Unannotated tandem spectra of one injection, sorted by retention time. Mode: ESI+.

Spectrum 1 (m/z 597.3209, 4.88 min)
148.0048 [12] 165.0907 [9] 166.0862 [11] 180.1015 [8] 207.1166 [12] 209.0616 [8] 227.1199 [8] 245.1564 [17]
289.1581 [16] 293.1265 [9] 301.2156 [14] 303.1676 [16] 309.1241 [19] 329.1663 [8] 330.1813 [12] 351.1636 [9]
353.2484 [21] 357.1443 [9] 385.2222 [8] 394.1712 [8] 412.1867 [18] 415.2638 [14] 430.2012 [44] 505.2903 [8]
523.2768 [10] 540.2736 [30] 542.2923 [10] 543.2964 [9] 558.2897 [8] 560.3027 [10] 561.3026 [19] 577.2814 [8]
578.2674 [12] 579.3141 [18] 595.2838 [11] 597.3213 [100]

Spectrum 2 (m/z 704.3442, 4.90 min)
152.0692 [2] 271.1455 [2] 301.1534 [2] 355.2627 [4] 413.1778 [2] 414.1838 [4] 415.1942 [3] 416.1914 [2]
448.2253 [9] 449.2334 [2] 458.2086 [30] 459.2152 [7] 461.2313 [6] 462.2340 [2] 463.2507 [19] 464.2541 [6]
507.2401 [58] 508.2437 [20] 509.2452 [4] 519.2512 [3] 520.2463 [19] 521.2546 [24] 522.2596 [6] 523.2750 [2]
536.2787 [8] 562.2651 [2] 565.2631 [2] 579.2603 [10] 580.2678 [34] 581.2735 [18] 582.2809 [6] 583.2919 [2]
701.3220 [2] 704.3436 [100]

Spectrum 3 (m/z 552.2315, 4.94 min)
147.1176 [8] 161.1344 [7] 301.1545 [4] 349.0609 [4] 355.2704 [5] 393.2126 [57] 394.2117 [20] 395.2258 [63]
396.2305 [18] 411.2205 [100] 412.2245 [21] 413.2370 [68] 414.2445 [17] 427.2139 [6] 429.1717 [8] 429.2306 [31]
430.2372 [9] 431.2464 [24] 432.2513 [5] 447.2412 [13] 491.1767 [20] 492.1790 [7] 493.1937 [67] 494.1955 [15]
509.1890 [35] 510.1898 [13] 511.2025 [36] 512.2051 [14] 513.2150 [5] 527.1962 [35] 528.2075 [8] 529.1934 [6]
529.2271 [5] 545.2109 [8] 549.3387 [55] 550.3475 [22]

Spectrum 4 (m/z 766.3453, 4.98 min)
271.1477 [12] 428.1592 [6] 450.1679 [6] 460.1892 [8] 478.1927 [6] 504.1714 [9] 518.1859 [6] 519.2002 [7]
537.2119 [11] 538.2173 [6] 551.2285 [14] 553.2365 [7] 565.2469 [28] 566.2487 [13] 579.2272 [24] 580.2386 [15]
580.2621 [15] 581.2743 [9] 583.2568 [15] 584.2570 [7] 593.2366 [6] 597.2341 [50] 598.2391 [22] 599.2358 [10]
609.2371 [16] 623.2510 [11] 624.2581 [37] 625.2678 [73] 626.2664 [34] 627.2462 [21] 641.2613 [77] 642.2694 [100]
643.2731 [41] 644.2758 [10] 716.3022 [10] 734.3257 [6]

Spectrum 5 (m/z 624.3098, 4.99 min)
301.1551 [3] 414.1786 [3] 468.2131 [7] 477.9895 [4] 540.0064 [10] 558.0175 [3] 605.2960 [3] 622.0287 [100]

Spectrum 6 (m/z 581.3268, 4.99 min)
107.0862 [2] 119.0835 [2] 145.1027 [3] 176.0387 [2] 185.1331 [2] 199.1472 [3] 211.1475 [3] 225.1638 [2]
229.1564 [3] 239.1810 [2] 243.1370 [2] 245.1541 [7] 265.1975 [2] 271.1714 [3] 299.2001 [2] 301.2165 [16]
302.2185 [6] 317.2231 [2] 335.2374 [3] 351.2334 [3] 353.2511 [33] 354.2487 [5] 355.2562 [3] 385.2188 [10]
386.2194 [3] 395.2552 [2] 428.2694 [3] 429.2610 [2] 528.2786 [3] 545.3044 [29] 546.3071 [12] 547.3120 [2]
563.3146 [26] 564.3123 [12] 565.3141 [3] 581.3255 [100]

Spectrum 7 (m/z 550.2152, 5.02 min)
355.2581 [3] 393.2041 [5] 411.2187 [31] 412.2258 [12] 429.2316 [27] 430.2361 [10] 447.2438 [74] 448.2464 [19]
509.1877 [48] 510.1928 [13] 511.1881 [7] 527.1993 [100] 528.2010 [29] 529.1995 [7] 545.2084 [29] 546.2134 [6]
547.2122 [3] 547.3253 [15] 548.3334 [9]

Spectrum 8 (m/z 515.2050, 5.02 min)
99.0788 [3] 107.0845 [4] 133.1035 [3] 142.9390 [90] 144.9401 [5] 145.1012 [3] 165.0913 [5] 170.0896 [5]
173.0945 [4] 180.1092 [3] 181.0852 [3] 207.1127 [4] 217.0646 [3] 241.1362 [3] 301.1513 [3] 337.2494 [4]
352.1778 [3] 389.1698 [4] 395.2543 [100] 396.2596 [28] 397.2661 [5] 397.3120 [5] 417.2361 [12] 431.2489 [3]
435.2490 [14] 454.1874 [4] 459.2608 [3] 476.1826 [3] 477.2843 [3] 480.2808 [4] 481.2861 [3] 499.3286 [4]
512.2518 [4] 515.2079 [8]

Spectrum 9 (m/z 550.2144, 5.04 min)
136.9205 [5] 206.0798 [6] 329.1498 [5] 357.2746 [10] 393.2119 [11] 395.2306 [19] 396.2302 [8] 397.1433 [5]
411.2206 [44] 412.2258 [7] 413.2366 [22] 414.2395 [13] 426.1944 [6] 429.2325 [44] 430.2342 [13] 431.2492 [17]
447.2439 [66] 448.2424 [17] 449.2578 [5] 475.1962 [5] 489.2789 [6] 493.1913 [20] 509.1885 [45] 510.1916 [14]
511.2071 [32] 512.2083 [6] 527.1986 [100] 528.2020 [28] 529.2118 [34] 529.3268 [6] 530.2114 [13] 535.2125 [6]
545.2134 [12] 546.2162 [5] 547.3253 [28] 548.3288 [17]

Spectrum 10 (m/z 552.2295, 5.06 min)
107.0875 [5] 121.1012 [6] 136.9211 [10] 154.9329 [9] 161.1346 [5] 251.0947 [6] 395.2255 [84] 396.2284 [24]
397.2389 [6] 411.2219 [37] 412.2365 [6] 413.2370 [100] 414.2420 [32] 429.1645 [11] 429.2335 [30] 430.2335 [7]
431.2456 [52] 432.2497 [16] 447.2426 [44] 448.2500 [8] 449.2593 [23] 450.2614 [9] 493.1955 [51] 494.1965 [20]
509.1878 [26] 510.1943 [7] 511.2045 [68] 512.2081 [26] 513.2057 [10] 527.1980 [53] 528.2010 [11] 529.2144 [77]
530.2172 [19] 531.2201 [7] 549.3394 [38] 550.3413 [22]

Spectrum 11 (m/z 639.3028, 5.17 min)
124.0769 [3] 189.1012 [3] 271.1465 [12] 273.1244 [8] 287.1407 [6] 288.1427 [4] 289.1544 [7] 290.1578 [4]
301.1559 [100] 302.1599 [22] 305.1521 [10] 306.1523 [5] 323.1607 [6] 330.1548 [4] 331.1252 [6] 371.1602 [9]
410.1716 [4] 413.1726 [15] 414.1808 [4] 429.1631 [9] 431.1806 [78] 432.1836 [25] 433.1852 [7] 482.2280 [8]
619.3012 [4] 637.2938 [3] 639.2952 [4]

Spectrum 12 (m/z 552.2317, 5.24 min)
135.1173 [3] 149.1319 [4] 161.1337 [5] 163.1483 [4] 175.1487 [5] 201.1651 [6] 215.1814 [4] 355.2624 [5]
395.2269 [80] 396.2296 [23] 397.2297 [4] 413.2374 [92] 414.2402 [26] 415.2408 [3] 431.2477 [30] 432.2493 [11]
449.2599 [7] 493.1935 [100] 494.1977 [29] 495.1921 [8] 511.2033 [86] 512.2082 [28] 513.2013 [8] 529.2146 [41]
530.2167 [9] 531.2129 [4]

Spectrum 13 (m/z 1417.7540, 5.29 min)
339.2695 [5] 357.2799 [100] 358.2836 [26] 359.2873 [3] 375.2903 [24] 376.2927 [6] 749.5720 [4] 767.5828 [7]
768.5856 [3] 847.5395 [4] 865.5496 [6]

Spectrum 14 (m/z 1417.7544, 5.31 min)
339.2695 [5] 357.2799 [100] 358.2829 [25] 359.2876 [4] 375.2899 [26] 376.2937 [7] 749.5724 [4] 767.5826 [8]
768.5858 [4] 847.5402 [4] 865.5490 [6] 866.5529 [3]

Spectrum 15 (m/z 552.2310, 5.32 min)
135.1177 [5] 175.1099 [5] 215.1825 [4] 357.2797 [7] 395.2278 [75] 396.2302 [19] 413.2378 [88] 414.2408 [28]
417.1288 [3] 431.2503 [30] 432.2510 [12] 449.2554 [7] 450.2599 [5] 493.1938 [77] 494.1974 [23] 495.1964 [8]
511.2033 [100] 512.2070 [26] 513.2072 [9] 529.2145 [92] 530.2197 [23] 531.2158 [6] 547.2256 [20] 548.2278 [7]

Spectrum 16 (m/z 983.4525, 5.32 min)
357.2798 [7] 358.2835 [3] 397.2731 [37] 398.2741 [8] 493.1971 [3] 511.2062 [18] 512.2043 [4] 517.2228 [5]
529.2159 [34] 530.2179 [9] 531.2131 [3] 547.2250 [10] 787.5220 [10] 788.5226 [6] 885.4856 [100] 886.4888 [50]
887.4897 [19] 888.4877 [6]

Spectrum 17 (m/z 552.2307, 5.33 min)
147.1156 [3] 149.1345 [3] 161.1329 [4] 215.1814 [4] 243.2076 [3] 357.2784 [9] 395.2271 [75] 396.2305 [17]
397.2325 [3] 413.2372 [100] 414.2409 [24] 415.2460 [5] 417.1309 [4] 431.2480 [41] 432.2490 [8] 433.2543 [4]
449.2584 [9] 493.1270 [3] 493.1939 [77] 494.1986 [18] 495.1938 [7] 511.2038 [95] 512.2063 [24] 513.2041 [8]
529.2149 [79] 530.2174 [20] 531.2092 [7] 547.2258 [21] 548.2271 [7]

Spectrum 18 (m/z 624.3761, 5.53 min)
353.2471 [4] 477.9897 [5] 540.0070 [12] 558.0163 [3] 587.3515 [5] 605.3629 [5] 622.0290 [100] 624.3760 [7]

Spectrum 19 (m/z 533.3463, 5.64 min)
140.0677 [5] 247.0869 [3] 357.2791 [3] 395.2262 [6] 411.2014 [9] 413.2429 [15] 415.2753 [2] 429.2000 [6]
429.2540 [3] 430.2120 [3] 431.2486 [14] 432.2501 [5] 437.2551 [3] 449.2636 [8] 453.2699 [3] 489.2933 [4]
490.2987 [2] 495.2582 [3] 495.3036 [2] 507.2986 [14] 508.2982 [5] 509.2877 [2] 513.3135 [4] 515.3284 [2]
530.3447 [2] 531.3307 [38] 533.3478 [100]

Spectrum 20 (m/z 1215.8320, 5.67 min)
431.2499 [4] 805.5316 [8] 806.5355 [4] 823.5397 [100] 824.5448 [51] 825.5469 [14] 826.5492 [4] 841.5490 [23]
842.5544 [11] 1215.8346 [12]

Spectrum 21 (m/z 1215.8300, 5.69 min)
805.5284 [4] 823.5388 [100] 824.5421 [52] 825.5441 [15]

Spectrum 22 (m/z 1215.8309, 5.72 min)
435.2495 [4] 819.5078 [12] 820.5124 [12] 821.5239 [100] 822.5280 [57] 823.5385 [92] 824.5425 [39] 825.5413 [15]
826.5463 [3]

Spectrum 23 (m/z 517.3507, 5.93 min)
179.0726 [3] 429.2291 [5] 431.2434 [5] 447.2473 [8] 515.3368 [93] 517.3477 [100]

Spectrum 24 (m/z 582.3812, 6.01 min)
132.0123 [3] 165.0912 [15] 425.3397 [3] 546.3614 [100] 547.3637 [35] 548.3621 [9]

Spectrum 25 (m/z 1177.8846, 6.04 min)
339.2692 [5] 357.2798 [100] 358.2831 [26] 359.2862 [3] 375.2901 [21] 376.2937 [6] 767.5827 [3] 785.5927 [19]
786.5958 [11]

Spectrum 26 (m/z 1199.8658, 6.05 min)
415.2830 [100] 416.2864 [26] 417.2897 [4] 433.2932 [12] 434.2970 [3] 807.5745 [20] 808.5779 [11] 809.5814 [3]

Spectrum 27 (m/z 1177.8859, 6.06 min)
339.2692 [15] 340.2723 [4] 357.2798 [100] 358.2831 [59] 359.2863 [8] 375.2901 [40] 376.2935 [10] 393.3008 [5]
767.5822 [6] 768.5856 [3] 785.5930 [28] 786.5961 [17] 787.6002 [4]

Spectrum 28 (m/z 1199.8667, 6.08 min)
415.2832 [100] 416.2867 [26] 417.2898 [4] 433.2937 [13] 434.2971 [3] 807.5752 [19] 808.5787 [10]

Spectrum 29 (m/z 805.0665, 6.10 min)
357.2798 [29] 358.2829 [7] 413.2670 [50] 414.2709 [13] 415.2828 [100] 416.2863 [19] 433.2931 [13] 608.4188 [5]
608.9207 [4]

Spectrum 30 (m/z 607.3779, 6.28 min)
157.1002 [10] 161.1347 [8] 165.0893 [8] 215.1841 [5] 235.1087 [12] 353.2458 [8] 355.2645 [33] 356.2641 [9]
388.2426 [5] 430.2818 [7] 505.3238 [9] 523.3401 [12] 587.2989 [30] 588.2982 [8] 589.3638 [89] 590.3713 [32]
591.3760 [10] 604.3561 [8] 605.3122 [45] 607.3773 [100]

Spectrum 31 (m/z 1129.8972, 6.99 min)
323.2746 [4] 341.2845 [14] 342.2874 [3] 359.2950 [100] 360.2985 [25] 361.3016 [4]

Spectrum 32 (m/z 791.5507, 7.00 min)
359.2951 [7] 397.2410 [8] 399.2845 [4] 399.3275 [11] 400.3307 [4] 415.2522 [50] 416.2565 [13] 417.2549 [3]
433.2640 [62] 434.2649 [16] 435.2685 [7] 451.2733 [100] 452.2780 [20] 453.2817 [4] 469.2850 [4] 755.5370 [5]
756.5336 [3] 791.5485 [58]

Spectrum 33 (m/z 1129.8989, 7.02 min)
149.1327 [3] 249.1853 [3] 323.2744 [4] 341.2844 [13] 342.2872 [4] 359.2951 [100] 360.2982 [26] 361.3014 [4]

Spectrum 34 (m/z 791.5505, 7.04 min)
397.2433 [8] 398.2473 [3] 415.2521 [54] 416.2575 [16] 417.2601 [3] 433.2644 [53] 434.2652 [9] 451.2743 [100]
452.2753 [23] 453.2762 [7] 791.5463 [30]

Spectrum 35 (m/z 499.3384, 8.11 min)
184.8891 [7] 481.3243 [4] 499.3386 [100]

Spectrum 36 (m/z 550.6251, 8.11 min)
298.3509 [4] 353.2706 [5] 550.6290 [100]

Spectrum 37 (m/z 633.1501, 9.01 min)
223.0645 [6] 225.0620 [5] 281.0554 [3] 283.0501 [4] 283.2645 [8] 284.8198 [4] 285.0042 [4] 300.0599 [6]
311.2963 [5] 355.0635 [6] 357.0685 [10] 361.0265 [4] 431.0892 [4] 633.1508 [100]

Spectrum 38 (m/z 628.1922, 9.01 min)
73.0490 [7] 91.0582 [4] 149.0449 [9] 150.0482 [4] 167.0561 [4] 207.0337 [6] 223.0651 [53] 224.0647 [15]
225.0437 [15] 266.9984 [14] 281.0519 [22] 282.0546 [7] 285.0077 [19] 286.0096 [13] 287.0122 [6] 297.0820 [6]
299.0610 [28] 300.0602 [5] 301.0593 [6] 341.0174 [11] 355.0703 [100] 356.0693 [33] 357.0658 [25] 358.0668 [4]
359.0286 [23] 371.1017 [23] 372.0988 [6] 373.0801 [6] 374.0818 [5] 429.0841 [6] 430.0871 [10] 625.0486 [4]

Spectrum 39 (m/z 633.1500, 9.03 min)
73.0474 [1] 149.0446 [1] 209.0302 [1] 223.0665 [6] 224.0664 [3] 225.0609 [4] 226.0476 [1] 227.0394 [1]
267.0022 [1] 268.0009 [2] 268.9975 [1] 281.0528 [2] 282.0508 [2] 283.0513 [2] 285.0114 [4] 286.0111 [2]
287.0092 [4] 288.0085 [1] 299.0606 [3] 300.0618 [3] 301.0598 [6] 309.2780 [1] 343.0230 [2] 355.0709 [5]
356.0704 [5] 357.0701 [13] 358.0724 [2] 359.0313 [2] 359.0601 [2] 360.0368 [2] 371.1041 [1] 372.1030 [1]
373.0909 [2] 431.0859 [3] 631.4481 [1] 633.1492 [100]

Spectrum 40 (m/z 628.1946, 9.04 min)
73.0481 [9] 91.0580 [4] 149.0454 [6] 167.0544 [7] 207.0305 [8] 223.0646 [55] 224.0639 [12] 225.0437 [25]
226.0421 [4] 227.0442 [4] 267.0009 [15] 268.9951 [3] 281.0519 [22] 282.0522 [3] 285.0111 [32] 286.0115 [6]
287.0058 [4] 297.0816 [7] 299.0624 [40] 300.0617 [11] 301.0589 [7] 341.0183 [6] 355.0709 [100] 356.0706 [32]
357.0697 [21] 358.0643 [4] 359.0296 [14] 360.0270 [7] 371.1003 [21] 372.1021 [7] 373.1011 [7] 429.0874 [8]
430.0855 [4] 431.0831 [4] 445.1233 [3]

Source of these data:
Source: Acinonyx jubatus
Mass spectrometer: maXis
Preparation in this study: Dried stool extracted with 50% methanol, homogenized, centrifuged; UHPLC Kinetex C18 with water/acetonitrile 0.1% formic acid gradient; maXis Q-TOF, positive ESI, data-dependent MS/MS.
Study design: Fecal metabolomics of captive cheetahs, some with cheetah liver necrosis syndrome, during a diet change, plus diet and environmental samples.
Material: feces
Health: healthy
Project: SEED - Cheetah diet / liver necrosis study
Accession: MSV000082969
